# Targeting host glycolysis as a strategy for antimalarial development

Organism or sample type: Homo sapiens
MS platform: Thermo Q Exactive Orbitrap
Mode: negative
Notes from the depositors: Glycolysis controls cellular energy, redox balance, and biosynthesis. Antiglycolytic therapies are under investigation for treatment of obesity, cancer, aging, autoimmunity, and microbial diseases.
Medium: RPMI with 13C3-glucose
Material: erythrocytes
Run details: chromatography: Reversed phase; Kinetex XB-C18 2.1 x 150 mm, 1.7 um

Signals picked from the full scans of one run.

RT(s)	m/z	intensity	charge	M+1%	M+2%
76	532.925	2.1e5	-	-	-
76	598.954	1.7e5	-	-	-
76	582.980	1.1e5	-	-	-
76	584.938	9.3e4	-	-	-
76	630.902	7.9e4	-	-	-
76	696.931	6.9e4	-	-	-
76	688.861	4.0e4	-	-	-
77	352.945	5.5e5	1	11	-
77	145.097	2.9e5	-	-	-
77	236.065	1.0e5	-	-	-
77	156.983	8.5e4	-	-	-
77	360.990	7.4e4	-	-	-
77	271.082	7.1e4	-	-	-
77	452.920	6.8e4	-	-	-
77	164.956	5.8e4	-	-	-
77	712.905	4.9e4	-	-	-
77	368.893	4.6e4	-	-	-
77	396.909	4.6e4	-	-	-
77	373.024	3.6e4	-	-	-
78	131.081	7.3e5	-	-	-
78	178.972	2.2e5	-	-	-
78	213.085	1.7e5	-	-	-
78	141.020	1.5e5	-	-	-
78	255.107	1.2e5	-	-	-
78	314.906	1.1e5	-	-	-
78	259.073	1.1e5	-	-	-
78	156.995	8.7e4	-	-	-
78	298.932	8.1e4	-	-	-
78	155.064	7.9e4	-	-	-
78	436.906	7.3e4	-	-	-
78	362.948	6.6e4	-	-	-
78	243.075	6.5e4	-	-	-
78	548.899	5.6e4	-	-	-
78	357.050	4.9e4	-	-	-
78	252.039	4.7e4	-	-	-
78	222.049	3.3e4	-	-	-
78	194.946	1.5e5	-	-	-
78	376.964	1.5e5	-	-	-
78	275.047	8.9e4	-	-	-
78	474.940	8.3e4	-	-	-
78	490.915	6.1e4	-	-	-
78	203.082	5.7e4	-	-	-
78	150.066	3.7e4	-	-	-
79	119.024	3.5e4	-	-	-
80	106.040	2.7e5	-	-	-
80	82.028	2.3e5	-	-	-
80	142.065	7.7e4	-	-	-
80	263.012	6.3e4	-	-	-
80	128.995	6.2e4	-	-	-
80	134.035	6.1e4	-	-	-
80	458.967	5.4e4	-	-	-
80	123.055	4.9e4	-	-	-
80	93.008	4.6e4	-	-	-
80	148.050	4.5e4	-	-	-
80	556.886	4.4e4	-	-	-
80	360.932	4.0e4	-	-	-
80	97.039	2.3e5	-	-	-
80	161.099	1.8e5	-	-	-
80	294.960	1.5e5	-	-	-
80	392.938	1.5e5	-	-	-
80	278.986	1.4e5	-	-	-
80	310.934	9.2e4	-	-	-
80	121.039	6.5e4	-	-	-
80	285.026	5.9e4	-	-	-
80	280.945	5.7e4	-	-	-
80	378.922	5.4e4	-	-	-
80	408.912	5.3e4	-	-	-
80	376.906	4.8e4	-	-	-
80	264.971	4.8e4	-	-	-
80	412.883	4.7e4	-	-	-
80	494.957	4.4e4	-	-	-
80	330.880	4.3e4	-	-	-
80	317.977	4.1e4	-	-	-
80	458.910	4.0e4	-	-	-
80	157.068	3.6e4	-	-	-
80	460.925	3.6e4	-	-	-
80	252.103	2.6e4	-	-	-
81	158.969	1.4e5	-	-	-
81	478.983	8.3e4	-	-	-
81	463.009	5.2e4	-	-	-
81	259.049	4.4e4	-	-	-
81	366.990	3.6e4	-	-	-
81	274.021	3.1e4	-	-	-
81	464.967	2.9e4	-	-	-
81	182.967	2.8e4	-	-	-
81	120.019	2.8e4	-	-	-
82	78.984	2.5e6	-	-	-
82	99.005	4.5e5	-	-	-
82	181.008	1.3e5	-	-	-
82	142.995	6.5e4	-	-	-
82	212.957	5.5e4	-	-	-
82	186.055	4.4e4	-	-	-
82	196.983	1.3e5	-	-	-
82	381.006	1.3e5	1	21	20
82	396.980	9.7e4	-	-	-
82	278.929	8.2e4	-	-	-
82	146.972	7.5e4	-	-	-
82	84.989	6.4e4	-	-	-
82	262.955	6.0e4	-	-	-
82	365.032	5.8e4	-	-	-
82	162.946	5.7e4	-	-	-
82	262.059	4.1e4	-	-	-
82	176.043	3.3e4	-	-	-
82	294.903	3.2e4	-	-	-
82	166.993	3.2e4	-	-	-
82	382.964	3.2e4	-	-	-
83	154.061	1.2e6	-	-	-
83	283.029	3.6e5	1	15	-
83	114.979	2.8e5	-	-	-
83	299.002	2.7e5	1	17	26
83	115.075	2.2e5	-	-	-
83	85.039	1.1e5	-	-	-
83	100.963	4.9e4	-	-	-
83	192.017	3.4e4	-	-	-
83	248.939	3.2e4	-	-	-
83	271.001	3.1e4	-	-	-
83	201.015	2.8e4	-	-	-
83	332.953	2.7e4	-	-	-
83	116.977	2.4e4	-	-	-
83	90.934	1.9e4	-	-	-
84	115.919	9.2e5	-	-	-
84	130.943	2.5e5	-	-	-
84	116.919	1.0e5	-	-	-
84	269.013	8.9e4	-	-	-
84	284.987	6.2e4	-	-	-
84	113.925	5.1e4	-	-	-
84	100.932	4.5e4	-	-	-
84	333.951	3.1e4	-	-	-
84	270.003	2.4e4	-	-	-
84	236.052	2.4e4	-	-	-
84	258.984	1.9e4	-	-	-
84	132.922	8.1e4	-	-	-
84	164.961	2.2e4	-	-	-
84	227.002	2.0e4	-	-	-
84	274.958	1.9e4	-	-	-
85	176.980	2.2e5	1	12	47
85	347.040	2.2e4	-	-	-
85	209.057	1.4e4	-	-	-
86	94.979	1.8e6	-	-	-
86	187.009	1.2e6	-	-	-
86	189.007	1.9e5	-	-	-
86	172.993	1.5e5	-	-	-
86	188.009	1.3e5	1	17	-
86	238.981	7.2e4	-	-	-
86	426.022	6.0e4	-	-	-
86	329.022	4.7e4	1	29	-
86	276.937	4.3e4	-	-	-
86	162.964	4.2e4	-	-	-
86	134.969	4.1e4	-	-	-
86	136.966	2.1e4	-	-	-
86	258.083	2.0e4	-	-	-
86	425.041	2.0e4	-	-	-
86	320.972	1.9e4	-	-	-
86	196.952	1.7e4	-	-	-
87	201.025	6.8e6	1	10	15
87	159.014	7.7e5	1	3	13
87	160.934	1.3e5	-	-	-
87	144.998	1.3e5	1	11	11
87	178.959	1.1e5	-	-	-
87	117.003	9.7e4	-	-	-
87	241.018	6.3e4	-	-	-
87	157.035	4.5e4	-	-	-
87	211.929	3.8e4	-	-	-
87	256.991	3.5e4	-	-	-
87	150.888	3.2e4	-	-	-
87	260.963	2.9e4	-	-	-
87	116.958	2.3e4	-	-	-
87	281.092	1.8e4	-	-	-
87	161.935	1.7e4	-	-	-
87	289.008	1.6e4	-	-	-
87	171.014	1.5e4	-	-	-
87	180.050	1.2e4	-	-	-
87	60.016	2.4e6	-	-	-
87	343.037	1.7e5	1	28	29
87	236.992	1.5e5	1	13	16
87	301.027	1.3e5	1	23	33
87	160.015	9.1e4	1	17	-
87	159.938	6.7e4	-	-	-
87	118.925	4.4e4	-	-	-
87	335.975	4.0e4	-	-	-
87	359.015	3.5e4	-	-	-
87	287.011	3.4e4	-	-	-
87	376.987	2.7e4	-	-	-
87	377.985	2.6e4	-	-	-
87	254.810	2.2e4	-	-	-
87	253.217	1.6e4	-	-	-
87	399.004	1.6e4	-	-	-
87	238.835	1.5e4	-	-	-
87	180.957	1.2e4	-	-	-
88	158.938	3.2e5	-	-	-
88	216.853	2.2e5	-	-	-
88	99.924	6.6e4	-	-	-
88	217.853	5.8e4	-	-	-
88	222.976	2.9e4	-	-	-
88	174.933	2.9e4	-	-	-
88	214.859	2.6e4	-	-	-
88	259.016	2.1e4	-	-	-
88	176.970	1.9e4	-	-	-
88	238.912	1.6e4	-	-	-
88	378.985	1.5e4	-	-	-
88	207.967	1.2e4	-	-	-
89	116.927	2.5e6	-	-	-
89	96.959	3.8e5	-	-	-
89	105.018	3.4e4	-	-	-
89	114.948	2.9e4	-	-	-
89	318.974	2.7e4	-	-	-
89	198.958	2.4e4	-	-	-
89	303.001	2.3e4	-	-	-
89	198.944	2.2e4	-	-	-
89	214.918	2.2e4	-	-	-
89	242.966	2.1e4	-	-	-
89	334.977	2.0e4	-	-	-
89	134.895	1.9e4	-	-	-
89	194.981	1.8e4	-	-	-
89	156.944	1.7e4	-	-	-
89	131.990	1.6e4	-	-	-
89	198.931	1.6e4	-	-	-
90	78.984	7.3e6	1	1	5
90	63.961	2.7e6	-	-	-
90	220.997	3.5e5	1	10	16
90	79.956	2.3e5	-	-	-
90	65.957	1.4e5	-	-	-
90	240.969	1.3e5	-	-	-
90	180.960	9.4e4	-	-	-
90	206.981	8.2e4	-	-	-
90	196.934	7.3e4	-	-	-
90	163.887	7.2e4	-	-	-
90	260.942	6.4e4	-	-	-
90	174.001	6.3e4	-	-	-
90	79.984	6.3e4	-	-	-
90	121.990	5.3e4	-	-	-
90	112.954	4.2e4	-	-	-
90	118.977	3.2e4	-	-	-
90	111.970	2.5e4	-	-	-
90	124.990	2.3e4	-	-	-
90	64.960	2.2e4	-	-	-
90	60.987	2.0e4	-	-	-
90	93.995	1.5e4	-	-	-
90	212.929	1.4e4	-	-	-
90	258.953	1.3e4	-	-	-
90	94.979	6.9e6	1	1	4
90	178.910	6.3e5	-	-	-
90	117.995	2.7e5	1	7	-
90	80.964	1.3e5	-	-	-
90	109.990	1.1e5	-	-	-
90	93.971	1.1e5	-	-	-
90	194.905	9.8e4	-	-	-
90	95.951	8.9e4	-	-	-
90	125.961	7.9e4	-	-	-
90	179.910	7.7e4	-	-	-
90	95.979	6.4e4	-	-	-
90	210.900	6.4e4	-	-	-
90	136.006	6.1e4	-	-	-
90	119.975	5.6e4	-	-	-
90	125.949	4.5e4	-	-	-
90	152.001	3.7e4	-	-	-
90	255.945	3.6e4	-	-	-
90	135.970	3.6e4	-	-	-
90	176.916	3.5e4	-	-	-
90	256.964	3.4e4	-	-	-
90	254.948	3.1e4	-	-	-
90	180.906	2.8e4	-	-	-
90	134.951	2.3e4	-	-	-
90	118.991	2.2e4	-	-	-
90	175.017	2.0e4	-	-	-
90	159.985	1.9e4	-	-	-
90	98.954	1.8e4	-	-	-
90	363.009	1.7e4	-	-	-
90	167.996	1.6e4	-	-	-
90	144.922	1.2e4	-	-	-
91	78.984	6.6e6	1	1	5
92	148.043	1.3e5	-	-	-
92	269.249	1.4e4	-	-	-
92	180.066	9.3e5	1	11	-
92	135.030	1.8e5	-	-	-
92	198.074	6.0e4	-	-	-
92	322.078	3.4e4	-	-	-
92	370.076	3.2e4	-	-	-
92	196.061	3.1e4	-	-	-
92	292.071	2.8e4	-	-	-
92	248.036	2.3e4	-	-	-
92	278.044	2.3e4	-	-	-
92	248.054	2.2e4	-	-	-
92	163.039	1.6e4	-	-	-
93	130.086	1.2e7	1	6	-
93	272.099	4.6e5	1	14	12
93	212.090	2.3e5	-	-	-
93	228.064	1.9e5	-	-	-
93	258.083	1.0e5	-	-	-
93	307.047	6.3e4	-	-	-
93	170.079	6.0e4	-	-	-
93	230.088	5.6e4	-	-	-
93	214.048	4.8e4	-	-	-
93	373.209	4.5e4	-	-	-
93	144.065	4.2e4	-	-	-
93	306.049	4.0e4	-	-	-
93	288.077	3.9e4	-	-	-
93	146.081	3.3e4	-	-	-
93	553.663	3.2e4	-	-	-
93	354.102	2.7e4	-	-	-
93	168.077	2.0e4	-	-	-
94	60.018	6.2e4	-	-	-
94	184.009	1.9e4	-	-	-
94	68.997	1.1e4	-	-	-
95	207.105	1.3e4	-	-	-
95	145.086	1.2e4	-	-	-
96	60.016	2.1e6	-	-	-
96	68.013	1.6e6	-	-	-
96	85.003	7.8e5	-	-	-
96	75.007	7.2e5	-	-	-
96	61.987	5.8e5	-	-	-
96	156.998	4.3e4	-	-	-
96	317.004	1.2e4	-	-	-
97	83.023	1.3e6	-	-	-
97	217.020	2.3e4	-	-	-
97	188.004	1.3e4	-	-	-
97	114.987	1.2e4	-	-	-
98	215.004	1.6e4	-	-	-
99	85.003	8.8e5	-	-	-
99	75.007	7.6e5	-	-	-
100	68.013	1.6e6	-	-	-
100	98.023	7.3e5	-	-	-
100	96.968	6.4e5	-	-	-
100	136.050	9.0e4	-	-	-
100	229.057	1.3e4	-	-	-
101	68.013	1.4e6	-	-	-
101	85.003	7.8e5	-	-	-
101	94.979	6.8e5	-	-	-
101	142.086	1.1e4	-	-	-
102	60.016	1.6e6	-	-	-
102	83.023	1.3e6	-	-	-
102	75.007	8.0e5	-	-	-
102	170.027	1.2e4	-	-	-
103	98.023	7.8e5	-	-	-
103	254.959	1.2e4	-	-	-
103	332.953	1.2e4	-	-	-
104	60.016	1.7e6	-	-	-
104	89.023	7.4e5	-	-	-
104	210.060	1.1e4	-	-	-
106	85.003	9.4e5	-	-	-
106	94.979	6.3e5	-	-	-
106	74.023	2.7e5	1	3	-
106	152.071	1.3e4	-	-	-
107	68.013	1.7e6	-	-	-
107	83.023	1.5e6	-	-	-
107	98.023	8.9e5	-	-	-
108	74.023	2.8e5	-	-	-
108	136.050	1.1e5	-	-	-
108	118.050	1.2e4	-	-	-
110	182.045	1.2e4	-	-	-
111	96.968	5.4e5	-	-	-
111	138.055	1.2e5	-	-	-
112	212.979	1.3e4	-	-	-
112	60.987	1.1e4	-	-	-
114	60.016	1.8e6	-	-	-
114	85.003	9.4e5	-	-	-
114	134.895	1.9e4	-	-	-
114	256.996	1.5e4	-	-	-
115	175.995	1.3e4	-	-	-
117	136.050	1.1e5	1	7	-
119	85.003	9.3e5	-	-	-
119	75.007	8.9e5	-	-	-
119	98.023	8.0e5	-	-	-
119	74.023	2.8e5	-	-	-
119	136.050	1.1e5	1	7	-
119	60.018	2.8e4	-	-	-
119	242.220	1.1e4	-	-	-
120	124.998	1.2e4	-	-	-
122	68.013	1.6e6	-	-	-
123	190.054	1.3e4	-	-	-
125	198.051	1.2e4	-	-	-
125	60.016	1.6e6	-	-	-
125	83.024	1.3e6	-	-	-
126	85.003	8.5e5	-	-	-
126	75.007	8.1e5	-	-	-
128	60.016	1.2e6	-	-	-
128	161.011	1.2e4	-	-	-
128	148.039	1.1e4	-	-	-
130	202.029	1.4e4	-	-	-
132	85.003	7.7e5	-	-	-
132	134.895	1.7e4	-	-	-
134	136.050	1.1e5	1	7	-
136	60.016	1.6e6	-	-	-
137	68.013	1.3e6	-	-	-
138	83.023	1.4e6	-	-	-
139	68.013	1.6e6	-	-	-
139	60.016	1.5e6	-	-	-
139	85.003	9.1e5	-	-	-
139	75.007	8.7e5	-	-	-
139	74.023	2.6e5	-	-	-
139	91.029	1.1e5	-	-	-
139	147.044	3.0e4	-	-	-
141	83.049	1.1e4	-	-	-
142	74.023	2.5e5	-	-	-
142	60.018	4.6e4	-	-	-
145	75.007	8.7e5	-	-	-
146	85.003	9.0e5	-	-	-
146	136.050	1.1e5	-	-	-
147	83.023	1.4e6	-	-	-
148	134.895	1.5e4	-	-	-
